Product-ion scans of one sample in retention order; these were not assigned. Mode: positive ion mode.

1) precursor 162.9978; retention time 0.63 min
84.9598 999
139.9822 834
80.9455 243
116.9667 234
102.9705 209
98.9557 78
100.0249 49
143.9969 45
79.0144 36

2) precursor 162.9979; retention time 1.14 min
84.9599 999
139.9823 703
116.9661 305
80.9454 192
102.9704 154
143.9971 57
98.9557 40

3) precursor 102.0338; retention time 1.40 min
84.9598 999
56.9653 258
97.0078 183
71.9523 148
60.0449 43
60.9583 40

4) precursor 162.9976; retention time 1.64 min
84.9599 999
139.9822 725
102.9704 271
116.9663 240
80.9451 201
120.9803 51
82.1154 41

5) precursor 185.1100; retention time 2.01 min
84.9598 999
143.9969 236
102.9704 149
162.0075 132
120.9648 105
125.9868 39
114.9564 37
121.9659 36
116.9719 34

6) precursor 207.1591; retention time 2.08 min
84.9599 999
143.9969 340
125.9863 192
102.9703 130
149.0598 38
120.9809 37

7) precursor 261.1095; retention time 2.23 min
261.1096 999
102.0916 322
230.8462 69
85.9535 61

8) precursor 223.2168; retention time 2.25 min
223.2171 999
159.9697 154
141.9587 119
113.9636 117
200.9725 98
155.9748 85
72.9374 76
93.0694 29
177.9567 27
131.9743 23
165.0546 22
90.9479 22
81.9203 17
153.9600 16
174.0328 15

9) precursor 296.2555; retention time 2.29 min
195.1381 999
296.2560 565
255.1589 270
82.9455 62
196.1425 62
109.1011 52
182.8690 51
66.0852 50
58.9129 39
69.0702 36

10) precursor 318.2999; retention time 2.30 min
277.1407 999
318.3017 860
256.2632 286
284.8603 91
278.1425 90
84.8669 66
90.9767 65
60.0450 60
54.8981 54

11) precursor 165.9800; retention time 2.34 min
142.9670 999
84.9599 339
124.0872 160
102.9703 76
83.9300 71
115.9640 55
125.9642 54
107.0605 50
119.9512 33

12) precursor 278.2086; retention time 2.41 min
64.9778 999
90.9768 599
278.2102 387
255.0222 109
142.1345 62
220.1018 62
68.0994 59

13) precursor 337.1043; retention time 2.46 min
337.1061 999
64.9777 334
80.9481 76
299.0592 73
90.9767 68
79.0805 52
297.0427 49
69.9168 41
70.9484 39
71.0059 38

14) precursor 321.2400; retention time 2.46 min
299.0623 999
321.2420 678
64.9778 279
213.1744 122
153.0955 113
97.0422 99
57.0702 90

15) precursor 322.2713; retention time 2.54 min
322.2725 999
91.0546 279
64.9778 53
195.9718 45
198.1284 45
242.7241 41
97.0112 41
59.0423 36

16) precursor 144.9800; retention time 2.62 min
121.9661 999
62.9295 189
103.9556 131
144.9821 58

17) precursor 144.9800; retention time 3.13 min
121.9663 999
62.9295 163
103.9556 118
144.9822 57

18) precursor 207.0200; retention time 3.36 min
115.9641 999
133.9747 278
184.0016 101
165.9912 60
156.9909 45
116.9726 41

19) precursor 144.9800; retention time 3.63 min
121.9662 999
62.9295 184
103.9556 124
144.9821 63

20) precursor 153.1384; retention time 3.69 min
89.0020 999
153.1386 739
88.0043 499
98.0074 402
100.0144 270
97.0095 216
117.9597 199
112.0177 191
115.9641 163
101.0112 135
111.0204 114
135.9700 112
140.9758 108
133.9748 78
90.0007 50
79.9967 45
129.9325 39
109.0192 34

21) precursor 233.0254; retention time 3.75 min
104.0083 999
87.9772 607
147.0144 154
193.0135 153
105.0036 135
210.8979 76
127.9948 76
140.8546 74

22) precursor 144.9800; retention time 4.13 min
121.9661 999
62.9294 193
103.9556 154
144.9821 53

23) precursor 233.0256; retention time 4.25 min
104.0084 999
87.9771 582
147.0143 273
174.1287 109
105.0037 77
72.1034 64
68.9668 52

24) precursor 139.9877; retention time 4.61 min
116.9719 999
57.9353 148
74.0968 97
98.9616 93
139.9881 73

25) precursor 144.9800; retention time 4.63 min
121.9662 999
62.9295 192
103.9556 153
144.9822 51

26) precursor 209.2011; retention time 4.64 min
209.2014 999
117.9596 536
135.9708 117
185.9957 58
115.9464 47

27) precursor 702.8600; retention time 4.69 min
226.9518 999
158.9644 536
90.9767 469
362.9209 89
111.9733 36
378.8161 35
643.6074 34
599.3811 34
82.0644 32
572.3312 32
204.0955 31
236.0581 31

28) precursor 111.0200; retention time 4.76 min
69.0451 999
70.0654 201
82.0627 44

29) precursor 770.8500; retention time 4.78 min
226.9520 999
90.9766 626
158.9644 579
229.0016 211
362.9272 78
91.9120 64
662.8802 62
657.3032 61
515.3821 54
96.9435 53

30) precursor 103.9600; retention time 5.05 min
62.9295 999

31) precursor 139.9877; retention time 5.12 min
116.9719 999
57.9353 128
98.9614 82
74.0967 81

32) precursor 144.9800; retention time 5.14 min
121.9661 999
62.9295 180
103.9556 174
144.9822 46

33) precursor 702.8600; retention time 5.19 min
226.9519 999
90.9767 688
158.9642 675
362.9276 57
294.9372 51
296.8386 32
171.9866 31

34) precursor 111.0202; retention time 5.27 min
69.0451 999
70.0656 88
97.0095 41
55.9438 38

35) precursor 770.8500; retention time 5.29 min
226.9515 999
158.9642 627
90.9767 560
362.9265 130
294.9377 56
229.0018 54
361.3833 43
257.1489 42
368.1958 40
295.0866 38
82.0064 34
97.8909 32

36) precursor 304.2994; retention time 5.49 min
304.3026 999
91.0543 466
212.2377 285
58.0656 94
146.1177 65

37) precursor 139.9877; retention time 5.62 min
116.9719 999
57.9352 150
74.0967 90
98.9613 59
139.9881 50

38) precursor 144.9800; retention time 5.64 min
121.9661 999
62.9295 179
103.9555 165
144.9821 49

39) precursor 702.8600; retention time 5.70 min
226.9518 999
90.9767 740
158.9642 702
362.9264 52
294.9384 36
552.9172 30

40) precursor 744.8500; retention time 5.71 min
200.9523 999
64.9777 608
336.9273 232
91.9119 96
645.0094 57
244.9405 56
517.8055 51
91.9516 45
90.9766 42

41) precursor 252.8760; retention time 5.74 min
184.8886 999
53.8987 54

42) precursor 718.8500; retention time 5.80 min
174.9530 999
64.9778 500
200.9530 441
90.9767 310
158.9646 261
310.9277 237
378.9162 214
226.9522 196
242.9404 103
91.9126 66
609.1864 59
223.7513 57
650.5143 56
307.9389 51
57.0202 42

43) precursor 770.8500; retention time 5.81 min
226.9517 999
158.9642 538
90.9767 437
362.9269 105
294.9392 50

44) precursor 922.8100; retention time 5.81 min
174.9532 999
200.9522 668
64.9778 400
310.9285 375
90.9768 264
158.9644 263
226.9518 250
242.9410 239
378.9158 235
111.9928 52
446.9039 51
885.5378 46
274.1958 45
159.9569 43
197.0248 41
335.2198 40
476.7465 39

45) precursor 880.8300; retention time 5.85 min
200.9524 999
64.9780 457
336.9282 255
158.9649 122
90.9768 102
91.9135 80
634.0169 69
121.1649 64
226.9510 59
183.9158 56

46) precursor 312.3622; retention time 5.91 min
312.3622 999
90.9772 128
148.0866 105
189.1141 89
282.2097 71
107.0603 71
60.0812 61
79.9101 55
79.9407 51
59.9036 46

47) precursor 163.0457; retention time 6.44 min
140.0299 999
100.0243 516
139.9821 487
163.0459 453
84.9600 233
140.9728 229
116.9662 218
121.9574 198
113.9638 175
118.0350 167
80.9453 149
122.0197 68
82.0139 61
72.9376 54
131.9741 48
148.9095 38
141.0256 37

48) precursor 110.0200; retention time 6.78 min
87.0042 999
77.9990 122
96.0094 106
72.9378 70
88.0047 65
90.9479 36

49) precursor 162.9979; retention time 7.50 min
84.9599 999
139.9823 690
116.9660 246
80.9454 190
102.9704 73
140.0298 70
138.9856 45
151.9985 35
98.9559 35
113.9985 30

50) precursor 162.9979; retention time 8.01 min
84.9599 999
139.9823 812
116.9661 308
102.9703 150
80.9452 137
140.0295 56
121.0027 41

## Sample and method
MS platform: Q Exactive
Study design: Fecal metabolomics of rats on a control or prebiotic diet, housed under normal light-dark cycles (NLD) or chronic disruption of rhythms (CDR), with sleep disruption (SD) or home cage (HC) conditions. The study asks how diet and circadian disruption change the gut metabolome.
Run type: blank
Study: ONR Primary - Rat - fecal
Keywords: ONR, Stool, metabolomics, sleep, GNPS
